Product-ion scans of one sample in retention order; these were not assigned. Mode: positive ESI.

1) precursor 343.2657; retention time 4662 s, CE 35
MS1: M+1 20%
strong (>30%): 325.2719

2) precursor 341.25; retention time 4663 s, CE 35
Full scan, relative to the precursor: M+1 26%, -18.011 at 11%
strong (>30%): 323.2085
weak (<5%): 210.8197 247.3078 305.2747

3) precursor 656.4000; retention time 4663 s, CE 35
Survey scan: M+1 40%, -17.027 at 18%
strong (>30%): 639.2095
medium (5-30%): 313.0267
weak (<5%): 269.2353 535.1844 551.1750 595.3089 639.8877

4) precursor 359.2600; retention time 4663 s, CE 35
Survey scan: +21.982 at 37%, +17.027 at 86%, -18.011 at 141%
strong (>30%): 341.2489
medium (5-30%): 265.2372 323.2778
weak (<5%): 108.9531 134.8451 151.0365 186.8864 269.2343 274.1187

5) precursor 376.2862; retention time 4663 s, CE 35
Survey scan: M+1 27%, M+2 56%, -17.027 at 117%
strong (>30%): 179.0885 341.3016 358.2076 358.9659
medium (5-30%): 141.0551 171.1876 180.8897 184.8398 205.1306 225.1873 317.1265 323.7740 326.9670 344.8031 367.7162
weak (<5%): 229.2446 297.0780

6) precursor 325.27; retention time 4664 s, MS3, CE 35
strong (>30%): 247.2899 307.3423
medium (5-30%): 109.0361 140.9573 143.1396 151.0800 154.8329 157.0274 173.0563 181.1608 199.1890 209.2399 225.3064 241.1499 251.3137 279.4992 289.3602
weak (<5%): 122.9288 130.9215 197.1035 207.1272 213.1318

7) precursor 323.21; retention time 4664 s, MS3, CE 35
strong (>30%): 247.3499 305.3277
medium (5-30%): 140.9908 163.0278 168.9496 183.0902 189.1844 197.1362 213.1266 243.4296 245.3412 249.2350 281.3877 287.2142 295.1490 303.0742
weak (<5%): 95.1628 111.0951 130.9254 149.1137 217.1399 226.9396

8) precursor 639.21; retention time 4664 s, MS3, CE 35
strong (>30%): 269.0862 447.3510 535.3170 551.2479
medium (5-30%): 192.2987 209.3151 235.1380 251.1562 254.8984 297.2263 312.8076 315.1068 352.7999 385.0659 401.4774 419.0402 444.9412 489.1494 491.2725 577.4160 595.0355 621.1526

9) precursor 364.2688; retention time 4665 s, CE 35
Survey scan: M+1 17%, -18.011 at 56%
strong (>30%): 346.0832
medium (5-30%): 106.9522 135.1050 151.1514 154.8488 165.0061 169.1727 198.8958 203.0918 251.1115 261.1056 284.0566 305.2672 307.3361 314.9823 323.2765 328.2917 329.0707 342.2436 347.1397 355.1278
weak (<5%): 123.1036

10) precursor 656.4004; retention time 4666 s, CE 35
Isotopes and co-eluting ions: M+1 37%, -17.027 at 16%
strong (>30%): 639.3174
weak (<5%): 220.9160 269.1878 312.8912 463.2260 595.2923 619.9240 621.2906

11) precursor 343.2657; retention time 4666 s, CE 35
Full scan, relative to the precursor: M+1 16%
strong (>30%): 325.2322

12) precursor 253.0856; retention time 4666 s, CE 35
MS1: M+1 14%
strong (>30%): 150.9987 235.1333
medium (5-30%): 104.9179 119.0728 128.9824 134.8900 151.8643 164.8780 167.0906 168.9805 175.0940 177.0847 193.1007 195.1982 206.1840 207.1326 211.2376 217.1577 225.1878 232.2369 238.2343
weak (<5%): 189.0983

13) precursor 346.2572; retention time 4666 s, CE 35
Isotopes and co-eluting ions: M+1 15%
strong (>30%): 275.2016 328.1633 329.0935
medium (5-30%): 127.0475 161.0938 165.1541 175.8442 193.1538 209.0687 221.1068 227.2848 240.8475 266.8086 279.3128 283.0099 291.7533 295.3146 297.2258 311.3188 314.8200 326.1642 331.2136

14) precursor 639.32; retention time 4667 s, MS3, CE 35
strong (>30%): 255.1764 269.1664 297.1464 312.9529 339.2265 353.2541 491.2554 506.1216 520.5034 535.2363 595.3053 621.0471
medium (5-30%): 217.2609 221.0272 240.1529 265.1232 279.3612 299.3317 315.1721 356.3033 444.9033 489.5327

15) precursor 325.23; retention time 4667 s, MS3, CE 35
strong (>30%): 307.3078
medium (5-30%): 122.9962 142.9947 153.1713 158.9613 169.0657 181.1047 185.2275 203.8226 211.1524 223.1125 225.1179 241.0873 247.2509 269.1901 283.2325 289.2844 297.1826
weak (<5%): 118.5522 170.9159 182.9508 242.7221

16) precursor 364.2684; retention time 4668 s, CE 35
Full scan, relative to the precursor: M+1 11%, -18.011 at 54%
strong (>30%): 277.0209 305.2939 346.1469 347.1845
medium (5-30%): 112.9698 124.8909 147.0327 157.0280 167.1960 209.2597 237.2320 259.3153 260.2242 269.2448 274.1540 295.1594 296.0167 301.2607 314.9382 318.3156 327.9279 328.8551

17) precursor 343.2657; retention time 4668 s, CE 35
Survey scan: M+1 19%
strong (>30%): 325.3451
weak (<5%): 307.2390

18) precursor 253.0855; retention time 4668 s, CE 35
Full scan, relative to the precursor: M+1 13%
strong (>30%): 151.0538 235.0426
medium (5-30%): 151.8053 162.9753 167.1065 169.0238 179.0473 185.0839 189.1326 197.1570 198.9823 210.0741 217.1132 225.1257 238.1862
weak (<5%): 147.0600 161.1578 175.2103 193.1277 195.0337 209.2584 229.1804

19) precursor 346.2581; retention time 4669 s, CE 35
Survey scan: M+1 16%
strong (>30%): 253.2423 275.1772 293.2194 295.2496 310.2563 311.1078 328.1724 329.1512
medium (5-30%): 140.9425 151.0150 161.1381 164.9313 184.9040 191.1749 203.1847 205.0755 235.2052 241.2636 291.9560 297.2998 299.2143 315.2581

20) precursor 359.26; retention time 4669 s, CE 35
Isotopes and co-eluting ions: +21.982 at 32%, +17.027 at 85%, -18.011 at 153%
strong (>30%): 251.2306 265.3150
medium (5-30%): 142.9484 205.2428 245.2118 257.1027 259.2080 263.2123 269.2225 309.0922 313.1613 323.1775 331.1205 339.1845 340.7596 342.1581 344.1615 344.7943 350.3986
weak (<5%): 123.0244 302.3758 314.2054

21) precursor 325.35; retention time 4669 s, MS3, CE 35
strong (>30%): 307.2590
medium (5-30%): 165.0975 169.2292 171.0491 183.2058 185.2040 207.4040 211.0873 225.0810 243.1404 247.2311 255.0299 265.4179
weak (<5%): 94.7398 96.7446 114.9377 128.8072 144.9964 152.8825 155.0551 181.1474 269.2874

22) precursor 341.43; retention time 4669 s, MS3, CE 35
strong (>30%): 323.3020
medium (5-30%): 120.7899 247.2626 251.5299 259.1373 271.3079 295.3464 299.3279 314.2908
weak (<5%): 135.1303

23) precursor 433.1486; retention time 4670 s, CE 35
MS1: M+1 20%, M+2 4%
strong (>30%): 403.1661 418.1917
medium (5-30%): 385.2404 400.0879 404.2716 417.4831 419.2804

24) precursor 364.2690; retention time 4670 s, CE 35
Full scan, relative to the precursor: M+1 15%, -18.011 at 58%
strong (>30%): 346.1432
medium (5-30%): 106.9016 121.0586 135.0767 141.0836 174.9917 184.9933 187.0689 217.1397 223.0934 241.1496 277.2218 284.2355 295.2553 300.1799 305.2104 323.2798 328.0981 329.0453 332.9916 336.0222 347.1293

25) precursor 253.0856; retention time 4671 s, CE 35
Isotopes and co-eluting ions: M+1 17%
strong (>30%): 150.9723 234.9665
medium (5-30%): 128.8814 155.0869 161.0421 167.1049 177.0729 185.0834 207.0501 210.9961 217.0801 225.2210 238.2382 251.0689
weak (<5%): 125.1180 137.0599 138.8819 151.9281 157.1402 189.9864 199.1959 224.2243

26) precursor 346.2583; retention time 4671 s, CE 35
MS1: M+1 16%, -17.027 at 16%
strong (>30%): 275.3125 295.1020 310.7645 328.3299 329.0641
medium (5-30%): 154.9462 181.1601 195.1459 211.2232 217.2449 223.1826 225.1703 227.2052 253.1897 262.0844 267.0575 272.3176 279.3352 302.1140 304.0184 315.0621 318.0878

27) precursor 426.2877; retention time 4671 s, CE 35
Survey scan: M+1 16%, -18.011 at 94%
strong (>30%): 408.1105
medium (5-30%): 133.0275 209.0642 230.2362 245.3016 260.3148 281.2770 283.2584 296.1808 310.2563 315.3349 359.1346 364.3090 389.7369
weak (<5%): 173.1321 336.0175

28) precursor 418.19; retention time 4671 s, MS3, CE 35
strong (>30%): 403.2746
medium (5-30%): 385.2099 387.2343
weak (<5%): 329.3745 354.2081 369.3398 372.3334 384.0194 399.1390 400.2989 402.1042

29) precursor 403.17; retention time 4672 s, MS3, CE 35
strong (>30%): 360.1606 385.3246 388.2011
medium (5-30%): 301.1908 339.2092 342.2188 345.0165 357.1852 359.1737 370.2427 371.2277 373.3424 375.1748 387.3265 389.0653
weak (<5%): 312.2604 314.2491 317.2889 327.0432 330.3361 331.2580 386.0782

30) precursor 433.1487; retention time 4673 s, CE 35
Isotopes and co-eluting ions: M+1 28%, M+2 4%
strong (>30%): 403.1604 418.2100
medium (5-30%): 385.2346 404.3664 417.4692 419.2104
weak (<5%): 400.1205

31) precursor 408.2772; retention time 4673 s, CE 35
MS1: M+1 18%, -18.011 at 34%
strong (>30%): 314.2549 341.3080 355.3347 358.8467 372.7224 390.4558
medium (5-30%): 170.8878 236.2247 239.2420 250.7405 252.2672 257.2058 273.2111 277.3474 295.2860 299.3607 337.3897 391.2486
weak (<5%): 187.0607 282.9019 363.3589 373.3546

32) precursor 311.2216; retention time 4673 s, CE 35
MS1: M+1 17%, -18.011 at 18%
strong (>30%): 293.2543
medium (5-30%): 211.2684 253.1707 275.2076
weak (<5%): 127.0687 177.0462 195.0129 227.0907 239.1963 251.0389 267.3210 283.2446

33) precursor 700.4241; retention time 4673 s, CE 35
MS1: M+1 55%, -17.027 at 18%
strong (>30%): 683.3580
medium (5-30%): 592.3895 595.4988 682.7186
weak (<5%): 251.2955 309.3522 353.1394 356.8281 441.3431 445.3636 491.3542 579.0908 634.8212 649.3378 655.9500 656.5676 664.7432 672.4894

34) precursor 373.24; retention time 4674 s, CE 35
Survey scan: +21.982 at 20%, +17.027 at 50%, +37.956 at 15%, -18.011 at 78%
strong (>30%): 355.2982
medium (5-30%): 182.9664 239.3031 265.3200 281.2569 283.1393 295.1174 309.1223 330.2139 339.4010 345.0316 363.9732
weak (<5%): 171.1210 229.2693 253.0865 273.0723 285.1284 297.3618 300.1845 319.3188 341.1196 356.2550

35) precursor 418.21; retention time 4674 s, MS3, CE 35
strong (>30%): 403.2726
medium (5-30%): 385.2641 387.2235 399.2466
weak (<5%): 329.2330 357.2112 372.3211 384.3127 389.2405 400.2376 402.1721

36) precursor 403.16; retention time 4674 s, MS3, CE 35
strong (>30%): 360.2047 373.2784 375.1851 387.1842 388.1892
medium (5-30%): 314.1183 328.8583 331.3495 332.2386 345.3013 357.1964 370.1905 371.2839 385.2901 389.1388
weak (<5%): 256.0912 317.1352 342.3309 354.0856 354.8890 356.0280 358.1042

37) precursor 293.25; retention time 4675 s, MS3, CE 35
strong (>30%): 275.1689
medium (5-30%): 175.4326 235.0778 250.7123 257.0623
weak (<5%): 92.6941 121.1604 123.0202 137.0306 140.7149 151.0766 183.3487 188.9344 199.1028 207.4225 223.2419 231.0794

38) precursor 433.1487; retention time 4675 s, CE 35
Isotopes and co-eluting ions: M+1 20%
strong (>30%): 403.1660 418.1996
medium (5-30%): 385.2193 400.1828 404.2069 417.4645 419.3252
weak (<5%): 399.3074

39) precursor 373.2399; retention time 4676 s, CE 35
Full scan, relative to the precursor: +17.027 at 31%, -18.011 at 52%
strong (>30%): 355.2288
medium (5-30%): 156.8334 172.9486 181.0388 258.9125 273.1355 279.1920 281.3061 283.2433 285.3556 312.9929 337.1507 339.1882 341.1786 342.3705 354.2544 356.0907 358.8150 363.7592
weak (<5%): 200.2255 243.0841 298.8329

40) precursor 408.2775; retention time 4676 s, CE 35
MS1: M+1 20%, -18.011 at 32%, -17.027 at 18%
strong (>30%): 199.0852 240.8687 283.2059 292.2552 323.3763 341.3748 348.1931 354.1497 391.4305
medium (5-30%): 175.2224 181.1202 250.1270 256.9613 267.1347 274.0488 284.9720 329.2831 348.8473 358.3113 367.1605 373.3512 380.1574

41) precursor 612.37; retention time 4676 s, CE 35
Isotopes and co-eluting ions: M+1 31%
strong (>30%): 595.3702
medium (5-30%): 313.1759 594.7309
weak (<5%): 269.2301 357.1094 383.4675 480.9734 491.3422 551.5910

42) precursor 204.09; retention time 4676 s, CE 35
strong (>30%): 113.9932 125.9014 143.9365 167.9884 186.0504
medium (5-30%): 95.9477 137.9644 144.9699 149.9836 156.0001 162.0761
weak (<5%): 84.0274 96.8799 127.0371 158.0756 163.0831 186.9513

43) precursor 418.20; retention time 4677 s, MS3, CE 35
strong (>30%): 403.2830
medium (5-30%): 385.4208 387.3552
weak (<5%): 329.0706 358.3341 384.4039 389.6605 400.1814 404.0891

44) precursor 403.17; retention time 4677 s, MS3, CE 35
strong (>30%): 373.1684 385.2846 387.9941
medium (5-30%): 311.0349 325.3348 327.5794 329.0751 339.1324 342.2059 345.1227 354.1583 355.4094 357.1829 360.1951 370.2111 371.3508 375.2237 389.3499
weak (<5%): 263.5905 346.4451 372.1538 376.0596

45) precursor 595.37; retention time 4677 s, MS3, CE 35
strong (>30%): 236.2010 313.4618 375.3902 463.2114
medium (5-30%): 177.0081 209.0228 252.8734 339.4290 401.0825 445.1917 447.6433

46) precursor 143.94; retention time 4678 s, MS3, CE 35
strong (>30%): 125.9953

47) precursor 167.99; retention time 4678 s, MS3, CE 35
strong (>30%): 110.0096 125.9888 149.9967
medium (5-30%): 63.0972 97.9634 127.0567 138.0986 139.8620 149.3921
weak (<5%): 108.3011 121.8226 124.0463

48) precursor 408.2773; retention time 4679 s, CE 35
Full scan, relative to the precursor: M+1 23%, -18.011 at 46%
strong (>30%): 341.2811 390.6897
medium (5-30%): 173.0124 215.0391 227.1903 239.9811 261.1574 265.1423 282.9454 295.2989 297.0311 328.3477 337.3099 355.1945 356.8839 370.3382 384.9714
weak (<5%): 138.8987 140.9263 147.8849 205.1592 284.9332

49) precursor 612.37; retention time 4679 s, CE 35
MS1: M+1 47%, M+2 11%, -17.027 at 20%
strong (>30%): 595.3020
weak (<5%): 313.1682 488.9229 491.3599 507.2836 577.2966

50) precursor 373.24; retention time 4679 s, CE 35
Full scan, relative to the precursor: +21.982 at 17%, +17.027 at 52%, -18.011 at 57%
strong (>30%): 279.3262 355.2092
medium (5-30%): 261.2798 265.1008 283.1181 284.8416 313.3118 323.7823 326.4071 329.4038
weak (<5%): 211.1781 219.2187 221.1315 239.1754 242.9087 245.2446 267.3060 281.0353 299.1898 337.2684 342.3170 356.2091

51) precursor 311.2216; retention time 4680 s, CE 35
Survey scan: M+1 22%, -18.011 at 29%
strong (>30%): 293.2585
medium (5-30%): 225.1591 251.3170 253.2002 275.1979
weak (<5%): 150.9747 161.1326 169.2186 177.1624 179.2043 180.9152 211.1863 213.0407 239.2225 265.1480 267.0179 269.2719 283.0465 302.0799

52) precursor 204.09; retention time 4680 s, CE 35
strong (>30%): 113.9697 125.9902 137.9953 143.9409 168.0065 185.9616
medium (5-30%): 96.0329 145.0184 156.0265 161.9997
weak (<5%): 84.0359 97.0522 150.0450

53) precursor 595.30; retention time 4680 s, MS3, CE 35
strong (>30%): 301.9030 491.2307
medium (5-30%): 209.3363 269.1719 299.3025 309.1591 311.3359 312.5817 313.2834 339.5838 357.0917 506.8219
weak (<5%): 177.0136 193.1316 279.0027 341.1118 551.3509

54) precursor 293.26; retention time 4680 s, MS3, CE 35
strong (>30%): 275.1755
medium (5-30%): 109.0501 140.9485 152.8464 185.3260 196.9471 205.3047 209.4027 211.1278 231.2761 235.4322 239.1259 247.2149 265.2553
weak (<5%): 95.1641 98.7652 173.4650 175.3543 189.1545 215.0885 221.1480 250.7994

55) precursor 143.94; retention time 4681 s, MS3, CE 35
strong (>30%): 125.9750

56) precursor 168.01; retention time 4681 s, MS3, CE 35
strong (>30%): 109.9919 122.0940 125.9763 150.0705
medium (5-30%): 96.9543 97.9501 106.8523 108.2521 108.8712 126.8745

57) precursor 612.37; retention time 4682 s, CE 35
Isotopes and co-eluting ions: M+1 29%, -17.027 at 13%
strong (>30%): 595.2294
weak (<5%): 278.9813 312.8770 489.1497 507.3539 551.2216 576.8969

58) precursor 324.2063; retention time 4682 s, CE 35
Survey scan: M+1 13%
strong (>30%): 268.1298
weak (<5%): 212.1545

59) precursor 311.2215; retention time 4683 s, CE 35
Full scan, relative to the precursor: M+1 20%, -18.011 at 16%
strong (>30%): 293.2753
medium (5-30%): 211.0092 251.1469 253.1412 275.3076
weak (<5%): 143.0666 183.0355 190.8821 215.2419

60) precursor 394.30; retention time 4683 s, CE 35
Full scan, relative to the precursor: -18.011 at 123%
strong (>30%): 376.0222 377.4464
medium (5-30%): 218.8749 308.7287 323.1599 341.1926

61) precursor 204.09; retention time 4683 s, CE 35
strong (>30%): 113.9812 125.9274 143.9356 168.0093 185.9777
medium (5-30%): 95.9645 127.0326 137.9665 144.9021 149.9597 155.9976 162.0444
weak (<5%): 83.9018 122.0177 173.8251

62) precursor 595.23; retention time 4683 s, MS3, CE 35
strong (>30%): 220.5715 225.1228 269.0898 277.1725 358.8047 507.3837 532.4276 551.0712 577.2364
medium (5-30%): 223.2544 265.2595 299.2269 313.0578 344.1547 401.3093 474.5551 491.0675

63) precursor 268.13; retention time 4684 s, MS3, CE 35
strong (>30%): 212.1345
medium (5-30%): 252.1978

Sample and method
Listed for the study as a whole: food metagenome, blank sample
Instrument: LTQ-FT (Thermo Fisher Scientific)
Sample: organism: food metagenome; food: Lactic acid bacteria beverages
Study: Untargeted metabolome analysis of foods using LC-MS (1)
